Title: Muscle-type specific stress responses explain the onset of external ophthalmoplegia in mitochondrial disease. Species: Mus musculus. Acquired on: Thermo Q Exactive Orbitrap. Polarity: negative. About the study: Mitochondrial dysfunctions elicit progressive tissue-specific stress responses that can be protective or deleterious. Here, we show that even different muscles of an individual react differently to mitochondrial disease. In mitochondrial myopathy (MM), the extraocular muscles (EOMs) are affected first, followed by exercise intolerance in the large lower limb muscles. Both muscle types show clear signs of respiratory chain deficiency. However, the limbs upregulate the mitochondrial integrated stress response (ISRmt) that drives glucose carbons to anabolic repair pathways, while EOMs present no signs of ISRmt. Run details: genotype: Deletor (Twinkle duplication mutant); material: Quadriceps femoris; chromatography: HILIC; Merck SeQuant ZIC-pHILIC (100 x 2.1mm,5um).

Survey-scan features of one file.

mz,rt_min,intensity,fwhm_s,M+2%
256.993,9.58,4.0e5,10,-
218.007,9.60,1.5e6,12,-
254.872,9.60,1.3e6,15,-
72.009,9.60,1.0e6,14,-
300.130,9.60,5.8e5,8,-
293.919,9.60,5.6e5,8,-
91.022,9.60,4.6e5,24,-
195.051,9.60,4.4e5,13,-
96.990,9.60,2.4e5,15,-
211.973,9.62,4.1e5,12,-
262.904,9.62,3.0e5,12,-
436.774,9.64,2.1e6,15,-
292.828,9.64,1.6e6,15,-
255.963,9.64,8.5e5,10,-
300.860,9.64,8.0e5,15,-
174.018,9.64,5.8e5,10,-
400.816,9.64,4.9e5,13,-
197.033,9.64,3.5e5,7,-
493.831,9.64,3.1e5,9,-
72.970,9.66,2.6e6,97,-
393.876,9.66,4.7e5,6,-
455.876,9.66,4.1e5,9,-
376.772,9.66,4.1e5,8,-
160.946,9.66,3.9e5,17,-
156.007,9.66,3.6e5,8,-
240.857,9.66,3.5e5,12,-
144.991,9.66,2.8e5,20,-
336.818,9.68,4.1e6,16,30
374.774,9.68,1.2e6,15,-
355.920,9.68,5.6e5,10,-
498.774,9.68,5.0e5,8,-
598.731,9.68,3.9e5,10,-
168.007,9.68,3.6e5,7,-
118.958,9.70,1.7e6,17,-
438.772,9.70,7.4e5,13,-
160.953,9.70,3.9e5,9,-
59.997,9.70,3.1e5,21,-
218.914,9.70,2.9e5,15,-
74.968,9.70,2.6e5,8,-
398.818,9.72,2.1e6,14,-
536.730,9.72,9.0e5,14,-
294.826,9.72,4.7e5,16,-
242.895,9.72,3.4e5,14,-
188.981,9.72,3.1e5,15,-
117.963,9.72,3.0e5,14,-
159.066,9.74,1.1e6,8,-
298.115,9.76,1.4e6,6,-
399.832,9.78,8.6e5,5,-
165.041,9.78,5.7e5,15,-
261.920,9.80,3.4e6,7,-
361.876,9.80,2.7e6,6,-
323.920,9.80,1.4e6,7,-
424.890,9.80,1.1e6,6,-
171.007,9.80,1.1e6,8,-
225.962,9.80,8.2e5,8,-
263.917,9.80,7.7e5,5,-
157.123,9.80,4.3e5,36,-
179.974,9.82,5.4e6,10,-
60.990,9.82,2.2e6,16,-
386.935,9.82,2.1e6,7,-
318.096,9.82,2.0e6,7,-
205.953,9.82,1.2e6,14,-
124.000,9.82,1.2e6,14,-
342.945,9.82,1.0e6,6,-
381.111,9.82,9.0e5,8,-
451.946,9.82,5.7e5,7,-
61.018,9.82,4.7e5,45,-
202.990,9.83,2.8e6,8,-
449.949,9.83,2.6e6,7,-
574.964,9.83,1.7e6,7,-
612.921,9.83,6.6e5,5,-
576.961,9.83,5.9e5,10,-
368.924,9.83,5.6e5,9,-
60.980,9.85,8.2e6,16,-
79.957,9.85,3.0e6,3,-
699.982,9.85,1.2e6,7,-
101.061,9.85,4.2e5,55,-
537.007,9.87,4.7e6,10,-
124.002,9.87,3.5e6,6,-
129.056,9.87,5.9e5,10,-
413.989,9.87,5.1e5,8,-
789.038,9.87,3.6e5,8,-
662.024,9.89,2.2e6,9,-
411.993,9.89,2.0e6,13,-
123.970,9.89,1.9e6,10,-
787.040,9.89,1.6e6,8,-
293.012,9.91,1.4e6,9,-
664.020,9.91,8.5e5,7,-
124.017,9.91,6.9e5,16,-
683.667,9.91,5.5e5,21,-
191.020,9.91,3.2e5,12,-
124.011,9.93,5.5e6,10,-
88.041,9.93,4.7e6,3,-
624.068,9.93,4.2e6,9,26
749.086,9.93,2.2e6,9,45
793.073,9.93,1.4e6,6,-
60.999,9.93,1.3e6,6,-
539.003,9.93,1.3e6,8,-
545.037,9.93,7.4e5,8,-
111.948,9.93,6.4e5,19,-
55.452,9.93,4.2e5,5,-
543.041,9.95,3.7e6,9,-
124.044,9.95,3.4e6,15,-
374.037,9.95,2.6e6,12,-
668.057,9.95,2.3e6,7,-
418.027,9.95,1.9e6,10,-
151.983,9.95,1.5e6,15,-
123.993,9.95,7.3e5,15,-
75.009,9.95,5.6e5,15,-
670.054,9.95,5.2e5,5,-
103.015,9.95,4.7e5,28,-
128.008,9.95,4.6e5,21,-
79.957,9.97,6.5e6,17,-
123.000,9.97,1.5e6,15,-
125.963,9.99,3.9e6,15,-
471.071,9.99,9.5e5,6,-
543.062,9.99,9.4e5,9,-
250.020,9.99,7.7e5,16,-
130.051,9.99,7.5e5,7,-
505.106,10.01,7.9e6,9,14
125.007,10.01,6.7e6,17,-
630.123,10.01,5.3e6,7,21
83.495,10.01,5.3e6,12,-
755.141,10.01,2.5e6,6,-
346.056,10.01,2.1e6,10,-
127.007,10.01,1.0e6,16,-
668.079,10.01,8.6e5,6,-
60.981,10.03,7.5e6,5,-
124.012,10.03,5.3e6,16,-
125.005,10.03,3.6e6,17,-
93.973,10.03,3.2e6,16,-
112.052,10.03,2.2e6,9,-
124.046,10.03,2.1e6,21,-
81.953,10.03,5.4e5,15,-
252.021,10.03,4.4e5,12,-
636.178,10.05,5.9e6,8,14
380.092,10.05,2.5e6,12,-
761.196,10.05,2.4e6,7,-
549.117,10.05,6.1e5,12,-
674.136,10.05,5.9e5,9,-
61.006,10.07,7.1e6,10,-
255.077,10.07,7.1e6,12,5
304.071,10.07,3.5e6,24,-
642.232,10.07,2.1e6,9,-
165.019,10.07,2.0e6,9,-
767.250,10.07,1.9e6,9,-
112.052,10.09,6.9e6,5,-
773.305,10.09,2.3e6,8,18
517.216,10.11,2.9e6,9,-
648.287,10.11,2.5e6,8,-
89.038,10.11,5.0e5,7,-
392.202,10.12,5.4e6,8,-
779.359,10.12,2.4e6,8,-
131.059,10.12,1.7e6,9,-
523.271,10.12,1.4e6,8,-
654.342,10.12,1.2e6,8,-
88.044,10.12,1.1e6,5,-
88.019,10.12,8.1e5,9,-
555.173,10.12,6.6e5,10,-
680.190,10.12,5.9e5,9,-
61.007,10.14,2.1e6,6,-
686.245,10.14,6.9e5,6,-
295.030,10.14,4.7e5,12,-
785.414,10.14,4.6e5,5,-
220.094,10.14,4.5e5,7,-
293.033,10.16,4.5e6,16,-
310.126,10.16,2.1e6,14,-
60.942,10.16,7.3e5,16,-
130.102,10.16,4.7e5,10,-
299.088,10.18,3.4e6,10,-
101.025,10.18,6.2e5,21,-
61.006,10.20,4.8e6,6,-
168.018,10.20,3.7e6,9,-
127.051,10.20,2.3e6,5,-
230.019,10.20,1.6e6,9,-
276.131,10.20,1.5e6,7,-
407.201,10.20,1.4e6,6,-
270.077,10.20,1.0e6,8,-
71.014,10.20,8.2e5,14,-
568.217,10.20,7.0e5,5,-
113.025,10.20,4.9e5,30,-
174.017,10.20,3.2e5,6,-
431.092,10.22,4.2e6,7,-
175.025,10.22,1.2e6,9,-
119.035,10.22,4.5e5,13,-
308.033,10.24,2.4e6,7,-
314.087,10.24,2.3e6,6,-
325.126,10.24,2.0e6,7,-
146.059,10.24,9.9e5,7,-
179.056,10.24,8.6e5,35,-
469.047,10.24,6.6e5,7,-
108.013,10.24,5.5e5,7,-
291.131,10.24,4.7e5,5,-
118.958,10.24,3.2e5,12,-
183.018,10.26,4.4e6,8,-
152.535,10.26,4.0e6,9,-
329.087,10.26,1.6e6,7,-
245.018,10.26,1.4e6,9,-
185.016,10.26,4.8e5,5,-
135.066,10.26,3.9e5,24,-
